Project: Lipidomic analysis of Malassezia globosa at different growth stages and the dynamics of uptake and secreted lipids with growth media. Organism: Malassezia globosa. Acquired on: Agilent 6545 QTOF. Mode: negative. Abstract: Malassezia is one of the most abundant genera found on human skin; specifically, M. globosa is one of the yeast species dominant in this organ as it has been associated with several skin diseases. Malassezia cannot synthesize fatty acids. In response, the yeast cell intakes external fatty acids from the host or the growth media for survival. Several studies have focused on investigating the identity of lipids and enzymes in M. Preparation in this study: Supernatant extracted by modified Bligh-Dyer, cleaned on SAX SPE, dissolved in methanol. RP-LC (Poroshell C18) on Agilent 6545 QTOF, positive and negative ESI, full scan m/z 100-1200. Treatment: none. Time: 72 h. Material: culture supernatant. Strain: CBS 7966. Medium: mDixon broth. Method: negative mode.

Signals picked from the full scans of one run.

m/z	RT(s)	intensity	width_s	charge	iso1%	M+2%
301.218	318	2.4e3	4	1	23	-
966.001	319	1.0e5	77	-	-	-
1033.988	319	8.4e4	76	-	-	-
967.003	322	2.2e4	76	-	-	-
340.287	355	3.0e4	5	1	24	4
327.234	372	3.1e3	3	1	32	-
299.260	375	1.6e4	4	1	23	-
982.990	378	3.3e3	47	-	-	-
187.003	384	2.4e3	4	-	-	-
339.201	386	3.9e3	4	-	-	-
311.169	386	4.1e3	4	1	19	-
325.186	387	4.9e3	5	1	30	-
968.005	388	4.1e3	103	-	-	-
303.234	389	9.0e3	4	1	32	-
299.261	393	3.5e3	3	1	29	-
283.265	393	3.6e3	39	-	-	-
822.591	394	4.2e3	3	1	54	26
279.234	400	8.3e3	3	1	26	-
329.250	403	2.5e3	3	-	-	-
172.830	405	2.3e3	4	-	-	-
159.009	408	1.1e4	51	-	-	-
158.012	411	9.2e3	51	-	-	-
204.018	411	4.4e3	49	-	-	-
203.016	414	4.4e3	50	-	-	-
205.014	418	6.1e3	51	-	-	-
781.564	420	3.4e3	3	1	57	-
130.017	421	5.1e3	50	-	-	-
174.007	424	2.9e3	27	-	-	-
202.019	425	4.6e3	50	-	-	-
1033.988	426	8.5e4	113	-	-	-
982.990	426	2.8e3	48	-	-	-
130.000	426	2.6e3	9	-	-	-
131.014	431	6.7e3	50	-	-	-
130.996	431	5.3e3	38	-	-	-
157.015	434	3.0e3	47	-	-	-
487.310	436	3.9e3	31	-	-	-
175.003	437	3.6e3	31	-	-	-
305.250	439	3.3e3	3	1	30	-
511.475	440	2.7e3	3	1	37	-
255.234	440	1.3e5	3	1	18	2
325.185	440	8.5e3	3	1	22	8
311.170	440	5.8e3	3	1	25	-
293.178	440	4.0e3	3	-	-	-
423.295	440	2.9e3	3	-	-	-
745.612	440	2.4e3	3	1	51	18
339.202	440	7.0e3	3	1	27	-
437.311	440	3.5e3	3	1	41	-
415.251	440	3.5e3	5	1	33	-
417.323	440	3.2e3	4	-	-	-
414.254	440	2.6e3	5	-	-	-
409.280	441	2.8e3	3	-	-	-
239.060	442	2.5e3	4	-	-	-
130.000	445	2.4e3	10	-	-	-
203.016	446	3.8e3	9	-	-	-
202.019	447	3.9e3	9	-	-	-
487.310	447	4.7e3	10	-	-	-
204.018	447	4.0e3	10	-	-	-
130.017	448	5.0e3	8	-	-	-
175.003	449	2.8e3	9	-	-	-
158.012	450	9.3e3	10	-	-	-
130.996	450	4.7e3	9	-	-	-
157.015	451	3.0e3	10	-	-	-
417.323	452	2.3e3	4	1	27	-
339.201	452	2.5e3	3	-	-	-
441.266	453	3.4e3	4	1	25	28
311.169	453	2.7e3	4	1	20	-
437.311	453	2.3e3	2	-	-	-
281.250	453	1.3e5	3	1	18	-
313.079	453	3.7e3	3	1	27	21
239.060	453	2.5e3	3	-	-	-
293.179	453	2.3e3	3	-	-	-
165.041	454	2.4e3	3	-	-	-
726.534	463	4.1e3	3	1	53	-
132.868	463	2.9e3	48	-	-	-
745.612	472	5.8e3	24	-	-	-
746.616	476	3.9e3	23	-	-	-
232.013	486	2.3e3	3	-	-	-
203.016	489	4.7e3	77	-	-	-
202.019	491	4.4e3	77	-	-	-
702.533	497	2.0e4	4	1	53	15
175.004	499	3.9e3	36	1	20	-
708.522	501	2.8e3	3	1	34	-
134.865	505	3.3e3	27	-	-	-
728.550	507	1.7e4	3	1	49	16
982.990	514	3.1e3	65	-	-	-
130.000	515	3.0e3	27	-	-	-
283.265	521	1.8e4	3	1	25	3
174.007	525	2.9e3	8	-	-	-
684.523	530	2.4e3	4	1	58	-
1033.988	531	8.5e4	70	-	-	-
165.041	531	3.1e3	4	-	-	-
417.324	532	2.6e3	5	-	-	-
479.358	532	3.4e3	4	1	39	15
325.185	532	2.6e3	9	-	-	-
710.538	547	7.7e3	4	1	50	15
1033.988	555	8.8e4	79	-	-	-
968.006	555	3.5e3	31	-	-	-
730.564	569	3.4e3	4	1	69	21
686.539	576	1.6e4	4	1	47	14
982.990	579	3.2e3	79	-	-	-
712.554	584	8.0e3	4	1	48	18
686.539	595	5.4e4	4	1	44	12
712.554	605	3.0e4	4	1	52	12
645.512	608	5.3e3	5	-	-	-
671.528	621	6.4e3	4	1	44	15
147.009	639	2.6e3	5	-	-	-
201.023	662	2.5e3	19	-	-	-
714.569	681	4.0e3	5	1	52	21
545.349	702	2.7e3	5	1	37	-
653.517	703	4.8e3	4	1	52	20
729.618	711	7.6e3	9	1	59	16
931.210	714	2.6e3	6	1	78	69
670.544	717	5.0e3	5	1	46	15
696.559	718	2.5e3	4	1	53	24
104.997	742	2.3e3	2	-	-	-
325.185	750	2.9e3	12	-	-	-
675.523	756	2.7e3	5	1	48	-
629.517	765	2.3e4	5	1	46	13
701.538	766	2.6e3	5	1	52	16
1033.988	768	9.4e4	72	-	-	-
655.533	775	2.6e4	5	1	44	13
1175.780	784	9.4e3	5	1	81	36
1005.228	795	2.4e3	5	1	85	79
1033.988	818	8.0e4	77	-	-	-
1029.875	832	2.7e3	5	1	28	-
1027.869	833	7.0e3	5	1	70	-
201.023	841	2.3e3	10	-	-	-
607.460	851	3.0e3	6	1	43	-
1033.988	852	8.4e4	103	-	-	-
657.549	862	3.4e3	6	1	65	24
1080.248	873	2.5e3	5	1	67	49
174.007	893	3.3e3	24	-	-	-
311.170	907	3.0e3	9	-	-	-
205.014	908	6.3e3	431	1	21	-
233.009	909	3.0e3	7	-	-	-
130.017	909	6.8e3	264	-	-	-
157.015	909	4.0e3	15	-	-	-
103.002	910	2.5e3	12	-	-	-
130.000	910	5.6e3	213	-	-	-
745.612	910	2.6e3	10	-	-	-
417.323	911	2.4e3	9	-	-	-
339.201	911	2.3e3	11	-	-	-
203.016	912	5.2e3	108	-	-	-
204.018	912	4.6e3	100	-	-	-
159.009	912	1.4e4	529	-	-	-
131.014	912	8.3e3	407	-	-	-
158.012	913	1.1e4	529	-	-	-
202.019	914	5.5e3	16	-	-	-
133.010	916	2.7e3	46	-	-	-
232.013	922	2.7e3	6	-	-	-
130.996	929	1.0e4	271	-	-	-
982.990	943	2.6e3	37	-	-	-
149.004	952	2.4e3	3	-	-	-
515.323	989	7.5e3	267	-	-	-
530.468	989	2.6e3	6	-	-	-
529.465	990	5.5e3	7	-	-	-
451.294	991	2.6e3	8	-	-	-
485.317	991	3.4e3	13	-	-	-
187.004	991	3.1e3	7	-	-	-
531.318	993	3.6e3	106	-	-	-
727.502	999	3.0e3	5	-	-	-
968.006	1014	3.5e3	98	-	-	-
514.326	1021	5.4e3	173	-	-	-
530.321	1025	2.4e3	13	-	-	-
713.623	1029	3.1e3	6	1	51	-
147.009	1030	2.5e3	15	-	-	-
143.901	1033	2.6e3	42	-	-	-
516.325	1036	3.3e3	116	-	-	-
175.003	1037	4.9e3	16	-	-	-
104.997	1038	2.8e3	32	-	-	-
489.315	1054	4.1e3	207	-	-	-
165.041	1057	2.4e3	5	-	-	-
147.009	1060	2.4e3	11	-	-	-
755.533	1088	5.2e3	6	1	47	18
685.547	1089	3.8e3	6	-	-	-
132.923	1090	2.8e3	35	-	-	-
1011.875	1096	2.4e3	6	-	-	-
104.997	1105	2.5e3	16	-	-	-
239.060	1108	3.2e3	5	1	23	-
165.041	1110	2.9e3	6	-	-	-
461.311	1114	3.8e3	59	-	-	-
460.315	1117	2.6e3	56	-	-	-
1011.874	1136	3.3e3	8	1	87	38
103.002	1144	2.9e3	17	-	-	-
239.060	1153	3.1e3	9	-	-	-
165.041	1156	2.4e3	6	-	-	-
202.019	1167	2.4e3	16	-	-	-
157.014	1167	2.4e3	7	-	-	-
783.565	1169	4.3e3	6	-	-	-
713.578	1170	3.6e3	8	1	48	-
782.568	1170	2.4e3	6	-	-	-
461.311	1173	3.6e3	46	-	-	-
460.315	1175	2.7e3	19	-	-	-
115.921	1175	3.6e3	29	-	-	-
187.004	1185	2.4e3	7	-	-	-
233.009	1186	2.4e3	9	-	-	-
239.060	1196	3.1e3	4	-	-	-
205.014	1208	2.4e3	6	-	-	-
311.170	1214	3.6e3	43	-	-	-
531.318	1215	2.5e3	33	-	-	-
